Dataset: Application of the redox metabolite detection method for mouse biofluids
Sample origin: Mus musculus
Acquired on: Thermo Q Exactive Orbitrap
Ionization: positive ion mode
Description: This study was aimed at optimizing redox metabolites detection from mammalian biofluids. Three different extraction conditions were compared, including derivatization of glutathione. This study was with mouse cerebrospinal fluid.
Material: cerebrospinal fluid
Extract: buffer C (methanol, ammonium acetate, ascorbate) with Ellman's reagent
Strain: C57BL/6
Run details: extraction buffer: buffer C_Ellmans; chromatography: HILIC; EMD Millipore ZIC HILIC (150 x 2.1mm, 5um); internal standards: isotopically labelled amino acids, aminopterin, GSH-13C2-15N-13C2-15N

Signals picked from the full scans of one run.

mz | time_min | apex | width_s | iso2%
480.821 | 19.12 | 3.2e4 | 14 | -
127.112 | 19.12 | 2.7e4 | 110 | -
346.894 | 19.12 | 2.6e4 | 8 | -
290.884 | 19.12 | 2.4e4 | 15 | -
396.848 | 19.12 | 2.2e4 | 8 | -
158.137 | 19.12 | 1.9e4 | 30 | -
286.928 | 19.15 | 8.6e4 | 20 | -
546.793 | 19.15 | 6.7e4 | 15 | -
358.879 | 19.15 | 4.7e4 | 17 | -
398.872 | 19.15 | 4.5e4 | 14 | -
464.843 | 19.15 | 4.2e4 | 20 | -
570.809 | 19.15 | 3.9e4 | 9 | -
692.747 | 19.15 | 2.9e4 | 12 | -
612.181 | 19.15 | 2.8e4 | 87 | -
167.081 | 19.15 | 2.3e4 | 23 | -
550.812 | 19.15 | 1.8e4 | 14 | -
484.895 | 19.18 | 8.8e4 | 51 | -
584.798 | 19.18 | 7.2e4 | 15 | -
652.757 | 19.18 | 5.2e4 | 12 | -
352.899 | 19.18 | 4.4e4 | 15 | -
139.087 | 19.18 | 2.9e4 | 27 | -
332.999 | 19.18 | 2.8e4 | 39 | -
549.801 | 19.18 | 2.5e4 | 8 | -
531.816 | 19.20 | 6.5e4 | 23 | -
378.877 | 19.20 | 5.0e4 | 107 | -
312.907 | 19.20 | 4.2e4 | 68 | -
444.851 | 19.20 | 4.1e4 | 29 | -
478.838 | 19.20 | 2.6e4 | 9 | -
759.220 | 19.20 | 2.2e4 | 9 | -
484.843 | 19.23 | 4.6e4 | 68 | -
498.830 | 19.23 | 4.3e4 | 12 | -
690.761 | 19.23 | 3.4e4 | 20 | -
524.836 | 19.23 | 3.3e4 | 62 | -
752.761 | 19.23 | 3.0e4 | 14 | -
774.743 | 19.23 | 2.5e4 | 15 | -
154.050 | 19.23 | 2.2e4 | 74 | -
216.066 | 19.23 | 2.2e4 | 12 | -
256.059 | 19.25 | 3.9e4 | 21 | -
590.806 | 19.25 | 3.3e4 | 9 | -
637.778 | 19.25 | 2.8e4 | 12 | -
558.249 | 19.25 | 2.7e4 | 26 | -
796.726 | 19.25 | 2.6e4 | 8 | -
837.727 | 19.28 | 7.2e4 | 9 | -
418.871 | 19.28 | 4.7e4 | 66 | -
261.120 | 19.28 | 3.9e4 | 92 | -
196.105 | 19.28 | 3.5e4 | 80 | -
74.098 | 19.28 | 3.3e4 | 26 | -
857.735 | 19.28 | 2.1e4 | 15 | -
215.125 | 19.30 | 5.3e4 | 45 | -
845.274 | 19.30 | 2.9e4 | 18 | -
604.794 | 19.30 | 2.9e4 | 14 | -
827.730 | 19.30 | 2.6e4 | 12 | -
235.080 | 19.30 | 2.3e4 | 11 | -
912.693 | 19.33 | 3.0e4 | 35 | -
118.068 | 19.33 | 2.8e4 | 50 | -
426.290 | 19.33 | 2.2e4 | 18 | -
137.096 | 19.33 | 2.1e4 | 24 | -
98.984 | 19.35 | 3.7e4 | 72 | -
606.293 | 19.35 | 2.6e4 | 20 | -
166.086 | 19.35 | 1.8e4 | 24 | -
711.755 | 19.38 | 8.1e4 | 51 | -
817.719 | 19.38 | 3.8e4 | 42 | -
332.005 | 19.38 | 2.2e4 | 24 | -
128.947 | 19.40 | 1.2e5 | 12 | -
551.812 | 19.40 | 4.8e4 | 21 | -
261.130 | 19.40 | 3.4e4 | 66 | -
583.810 | 19.43 | 1.0e5 | 48 | -
550.837 | 19.43 | 7.8e4 | 45 | -
572.804 | 19.43 | 4.8e4 | 42 | -
601.846 | 19.43 | 4.3e4 | 47 | -
753.744 | 19.43 | 3.9e4 | 48 | -
593.329 | 19.43 | 2.6e4 | 11 | -
187.133 | 19.45 | 2.0e4 | 12 | -
163.112 | 19.45 | 2.0e4 | 83 | -
793.765 | 19.48 | 6.9e4 | 36 | -
939.746 | 19.48 | 3.9e4 | 39 | -
637.795 | 19.48 | 3.2e4 | 21 | -
117.102 | 19.48 | 2.7e4 | 36 | -
128.937 | 19.48 | 2.4e4 | 9 | -
897.756 | 19.50 | 6.8e4 | 33 | -
835.756 | 19.50 | 5.6e4 | 42 | -
899.728 | 19.50 | 3.6e4 | 41 | -
252.025 | 19.50 | 3.1e4 | 42 | -
531.832 | 19.50 | 2.2e4 | 11 | -
740.784 | 19.53 | 7.8e4 | 36 | -
677.812 | 19.53 | 3.8e4 | 32 | -
674.836 | 19.53 | 3.1e4 | 12 | -
901.700 | 19.53 | 3.0e4 | 38 | -
694.846 | 19.53 | 2.2e4 | 26 | -
855.765 | 19.55 | 8.6e4 | 42 | -
811.801 | 19.55 | 4.2e4 | 44 | -
784.744 | 19.55 | 4.0e4 | 24 | -
403.885 | 19.55 | 3.5e4 | 32 | -
615.813 | 19.55 | 3.4e4 | 32 | -
297.921 | 19.55 | 2.7e4 | 15 | -
604.321 | 19.55 | 1.9e4 | 15 | -
235.080 | 19.55 | 1.8e4 | 9 | -
581.837 | 19.58 | 1.0e5 | 42 | -
687.801 | 19.58 | 1.0e5 | 41 | -
791.792 | 19.58 | 9.9e4 | 35 | -
813.774 | 19.58 | 9.9e4 | 36 | -
561.828 | 19.58 | 9.1e4 | 48 | -
128.945 | 19.58 | 7.9e4 | 18 | -
824.766 | 19.58 | 7.8e4 | 30 | -
217.104 | 19.58 | 6.8e4 | 59 | -
435.854 | 19.58 | 6.4e4 | 30 | -
954.683 | 19.58 | 6.1e4 | 47 | -
822.740 | 19.58 | 5.4e4 | 53 | -
795.737 | 19.58 | 5.2e4 | 26 | -
466.855 | 19.58 | 3.8e4 | 23 | -
425.867 | 19.58 | 3.5e4 | 41 | -
542.320 | 19.58 | 3.3e4 | 20 | -
441.297 | 19.58 | 2.8e4 | 27 | -
941.718 | 19.58 | 2.7e4 | 17 | -
814.275 | 19.58 | 2.6e4 | 27 | -
181.122 | 19.58 | 2.5e4 | 128 | -
236.922 | 19.60 | 1.2e5 | 30 | -
656.801 | 19.60 | 1.1e5 | 29 | -
625.786 | 19.60 | 1.1e5 | 44 | -
519.839 | 19.60 | 1.0e5 | 39 | -
213.146 | 19.60 | 9.9e4 | 39 | -
707.810 | 19.60 | 9.4e4 | 35 | -
771.783 | 19.60 | 8.5e4 | 47 | -
166.975 | 19.60 | 8.1e4 | 45 | -
696.819 | 19.60 | 7.9e4 | 48 | -
875.774 | 19.60 | 7.6e4 | 48 | -
780.801 | 19.60 | 7.5e4 | 24 | -
864.783 | 19.60 | 7.4e4 | 20 | -
848.719 | 19.60 | 7.3e4 | 41 | -
932.702 | 19.60 | 7.2e4 | 50 | -
234.905 | 19.60 | 6.5e4 | 32 | -
273.167 | 19.60 | 5.9e4 | 68 | -
169.949 | 19.60 | 5.4e4 | 35 | -
917.765 | 19.60 | 4.9e4 | 45 | -
769.810 | 19.60 | 4.9e4 | 39 | -
846.745 | 19.60 | 4.1e4 | 51 | -
464.856 | 19.60 | 3.4e4 | 44 | -
666.320 | 19.60 | 3.1e4 | 12 | -
719.303 | 19.60 | 3.1e4 | 38 | -
112.039 | 19.60 | 2.9e4 | 17 | -
196.133 | 19.60 | 2.8e4 | 97 | -
783.776 | 19.60 | 2.6e4 | 15 | -
553.312 | 19.60 | 2.5e4 | 18 | -
166.144 | 19.60 | 2.2e4 | 11 | -
603.819 | 19.63 | 1.2e5 | 39 | -
128.914 | 19.63 | 8.9e4 | 12 | -
128.992 | 19.63 | 8.1e4 | 20 | -
928.757 | 19.63 | 8.0e4 | 47 | -
539.846 | 19.63 | 6.7e4 | 32 | -
890.708 | 19.63 | 5.9e4 | 26 | -
274.935 | 19.63 | 5.8e4 | 33 | -
700.765 | 19.63 | 5.2e4 | 48 | -
659.776 | 19.63 | 4.4e4 | 33 | -
413.859 | 19.63 | 4.4e4 | 33 | -
554.814 | 19.63 | 3.9e4 | 24 | -
731.757 | 19.63 | 3.7e4 | 51 | -
528.855 | 19.63 | 3.2e4 | 21 | -
274.898 | 19.63 | 3.0e4 | 21 | -
74.098 | 19.63 | 2.7e4 | 23 | -
610.864 | 19.63 | 2.6e4 | 27 | -
118.068 | 19.63 | 2.3e4 | 33 | -
84.964 | 19.63 | 2.3e4 | 15 | -
632.846 | 19.65 | 1.0e5 | 42 | -
886.765 | 19.65 | 6.9e4 | 47 | -
128.961 | 19.65 | 6.7e4 | 30 | -
128.944 | 19.65 | 6.7e4 | 11 | -
800.810 | 19.65 | 5.0e4 | 32 | -
234.929 | 19.65 | 4.8e4 | 20 | -
378.904 | 19.65 | 4.3e4 | 50 | -
615.287 | 19.65 | 1.8e4 | 14 | -
499.828 | 19.68 | 1.2e5 | 45 | -
634.819 | 19.68 | 1.0e5 | 47 | -
212.936 | 19.68 | 9.9e4 | 30 | -
729.792 | 19.68 | 9.2e4 | 47 | -
716.828 | 19.68 | 8.3e4 | 32 | -
553.813 | 19.68 | 6.4e4 | 47 | -
685.828 | 19.68 | 5.3e4 | 33 | -
128.963 | 19.68 | 5.1e4 | 24 | -
358.918 | 19.68 | 4.9e4 | 30 | -
173.078 | 19.68 | 4.8e4 | 20 | -
168.938 | 19.68 | 3.1e4 | 26 | -
856.265 | 19.68 | 2.4e4 | 14 | -
350.986 | 19.68 | 2.2e4 | 11 | -
159.065 | 19.68 | 2.1e4 | 14 | -
203.143 | 19.68 | 2.1e4 | 48 | -
398.884 | 19.70 | 1.2e5 | 47 | -
276.914 | 19.70 | 1.1e5 | 30 | -
425.287 | 19.70 | 9.5e4 | 45 | -
665.820 | 19.70 | 9.5e4 | 41 | -
906.775 | 19.70 | 9.2e4 | 44 | -
762.765 | 19.70 | 8.5e4 | 44 | -
773.755 | 19.70 | 5.5e4 | 23 | -
360.877 | 19.70 | 3.9e4 | 20 | -
930.727 | 19.70 | 3.5e4 | 33 | -
919.737 | 19.70 | 3.4e4 | 44 | -
526.830 | 19.70 | 3.2e4 | 44 | -
659.274 | 19.70 | 2.6e4 | 20 | -
240.142 | 19.70 | 2.3e4 | 14 | -
454.842 | 19.70 | 2.1e4 | 11 | -
283.224 | 19.70 | 1.9e4 | 15 | -
